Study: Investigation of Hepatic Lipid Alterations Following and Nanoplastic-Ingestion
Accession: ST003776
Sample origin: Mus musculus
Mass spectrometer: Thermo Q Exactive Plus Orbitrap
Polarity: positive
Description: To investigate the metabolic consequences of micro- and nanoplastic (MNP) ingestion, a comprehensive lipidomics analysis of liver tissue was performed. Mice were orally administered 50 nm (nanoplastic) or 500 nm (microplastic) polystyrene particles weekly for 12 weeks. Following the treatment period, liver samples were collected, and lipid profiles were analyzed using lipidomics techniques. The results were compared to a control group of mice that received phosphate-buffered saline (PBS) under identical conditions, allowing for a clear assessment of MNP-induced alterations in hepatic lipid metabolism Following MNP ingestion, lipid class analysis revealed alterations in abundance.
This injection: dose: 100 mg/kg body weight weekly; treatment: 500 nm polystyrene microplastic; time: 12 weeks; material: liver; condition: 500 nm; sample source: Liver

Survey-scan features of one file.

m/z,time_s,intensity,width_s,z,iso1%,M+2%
408.251,661,3.3e4,2,1,44,-
428.285,661,2.6e4,2,-,-,-
413.157,661,2.3e4,3,-,-,-
403.273,661,1.3e4,9,-,-,-
430.253,661,1.0e4,5,-,-,-
389.326,661,7.8e3,6,-,-,-
395.255,662,2.9e4,2,-,-,-
385.346,662,2.3e4,4,-,-,-
385.294,662,1.8e4,3,-,-,-
409.295,662,1.8e4,3,-,-,-
384.250,662,1.4e4,2,-,-,-
427.173,662,1.3e4,6,-,-,-
421.367,662,1.3e4,7,-,-,-
426.248,662,1.3e4,6,-,-,-
393.372,662,2.4e4,5,-,-,-
403.214,662,1.9e4,10,-,-,-
398.254,662,1.8e4,4,-,-,-
424.269,662,1.8e4,5,-,-,-
393.203,662,1.8e4,4,-,-,-
429.189,662,1.7e4,5,-,-,-
397.217,662,1.6e4,5,-,-,-
395.227,662,1.4e4,5,-,-,-
417.152,662,1.0e4,8,-,-,-
388.393,662,8.5e3,5,-,-,-
410.290,662,8.3e3,10,-,-,-
399.323,662,8.3e3,5,-,-,-
422.384,662,8.0e3,5,-,-,-
399.310,662,7.4e3,4,-,-,-
387.249,662,7.4e3,3,-,-,-
401.382,662,6.3e3,6,-,-,-
417.260,663,4.9e4,4,-,-,-
397.398,663,2.7e4,11,-,-,-
401.309,663,2.4e4,4,-,-,-
398.762,663,2.1e4,5,-,-,-
420.311,663,1.3e4,5,-,-,-
421.222,663,9.3e3,8,-,-,-
394.300,663,9.1e3,5,-,-,-
426.197,663,8.8e3,4,-,-,-
380.265,663,8.1e3,4,-,-,-
420.383,663,7.4e3,7,-,-,-
422.762,663,2.3e4,2,-,-,-
419.167,663,2.2e4,4,-,-,-
424.290,663,1.3e4,6,-,-,-
417.033,663,8.5e3,4,-,-,-
383.168,663,8.2e3,4,-,-,-
426.377,663,8.1e3,7,-,-,-
401.216,663,7.9e3,5,-,-,-
390.248,664,2.7e4,8,-,-,-
381.154,664,2.4e4,6,-,-,-
384.274,664,1.9e4,4,-,-,-
408.186,664,1.6e4,4,-,-,-
385.221,664,1.6e4,4,-,-,-
406.207,664,1.5e4,6,-,-,-
418.253,664,1.3e4,4,-,-,-
423.274,664,3.3e4,6,-,-,-
425.266,664,2.9e4,8,-,-,-
389.304,664,2.4e4,5,-,-,-
382.295,664,1.7e4,3,-,-,-
413.308,664,1.6e4,2,-,-,-
394.280,664,1.5e4,4,-,-,-
387.236,664,1.1e4,5,-,-,-
422.329,665,3.6e4,6,-,-,-
401.266,665,2.9e4,6,-,-,-
415.324,665,2.7e4,4,-,-,-
411.274,665,2.3e4,3,-,-,-
418.352,665,2.1e4,5,-,-,-
421.330,665,1.9e4,5,-,-,-
383.222,665,1.9e4,3,-,-,-
415.282,665,1.6e4,4,-,-,-
394.259,665,1.6e4,7,-,-,-
392.214,665,1.5e4,3,-,-,-
421.403,665,1.5e4,6,-,-,-
392.337,665,1.4e4,5,-,-,-
392.191,665,1.3e4,6,-,-,-
383.444,665,1.3e4,7,-,-,-
425.367,665,1.2e4,4,-,-,-
430.766,665,9.1e3,5,-,-,-
413.326,665,7.5e3,3,-,-,-
395.204,665,5.9e3,5,-,-,-
398.203,665,2.8e4,7,-,-,-
422.238,665,2.5e4,4,-,-,-
418.228,665,1.7e4,5,-,-,-
418.207,665,1.6e4,5,-,-,-
411.172,665,1.6e4,8,-,-,-
389.227,665,1.4e4,7,-,-,-
417.270,665,1.2e4,5,-,-,-
391.188,665,1.1e4,5,-,-,-
415.355,665,8.7e3,5,-,-,-
420.252,665,7.5e3,6,-,-,-
381.079,666,2.8e4,7,-,-,-
402.180,666,2.1e4,6,-,-,-
399.246,667,6.9e4,4,-,-,-
410.762,667,2.2e4,2,-,-,-
386.272,667,1.6e4,6,-,-,-
407.218,667,7.4e3,6,-,-,-
424.378,667,5.6e3,4,-,-,-
430.316,667,2.9e4,5,-,-,-
408.217,667,2.8e4,5,-,-,-
383.352,667,2.1e4,5,-,-,-
396.239,667,1.5e4,4,-,-,-
419.241,667,1.1e4,6,-,-,-
403.355,667,8.4e3,3,-,-,-
390.321,668,2.8e4,4,-,-,-
390.212,668,2.6e4,4,-,-,-
412.290,668,1.8e4,5,-,-,-
386.740,668,1.7e4,3,-,-,-
411.362,668,1.6e4,4,-,-,-
415.316,668,7.7e3,4,-,-,-
385.379,668,2.6e4,4,-,-,-
401.341,668,2.6e4,4,-,-,-
389.158,668,2.4e4,2,-,-,-
427.222,668,2.2e4,4,-,-,-
406.316,668,1.8e4,5,-,-,-
401.196,668,1.8e4,3,-,-,-
389.320,668,1.4e4,10,-,-,-
399.215,668,9.4e3,4,-,-,-
423.199,669,3.1e4,12,-,-,-
384.311,669,2.4e4,9,-,-,-
420.269,669,2.3e4,6,-,-,-
381.204,669,1.7e4,6,-,-,-
384.582,669,1.6e4,3,-,-,-
389.121,669,1.0e4,4,-,-,-
429.146,669,9.6e3,4,-,-,-
385.387,669,6.5e3,5,-,-,-
389.326,669,1.6e4,3,-,-,-
410.254,669,1.5e4,4,-,-,-
396.274,669,8.5e3,3,-,-,-
382.280,670,1.6e4,5,-,-,-
380.191,670,9.9e3,5,-,-,-
390.285,670,2.3e4,11,-,-,-
403.243,670,7.7e3,2,-,-,-
389.215,671,7.6e3,8,-,-,-
412.451,671,2.6e4,7,-,-,-
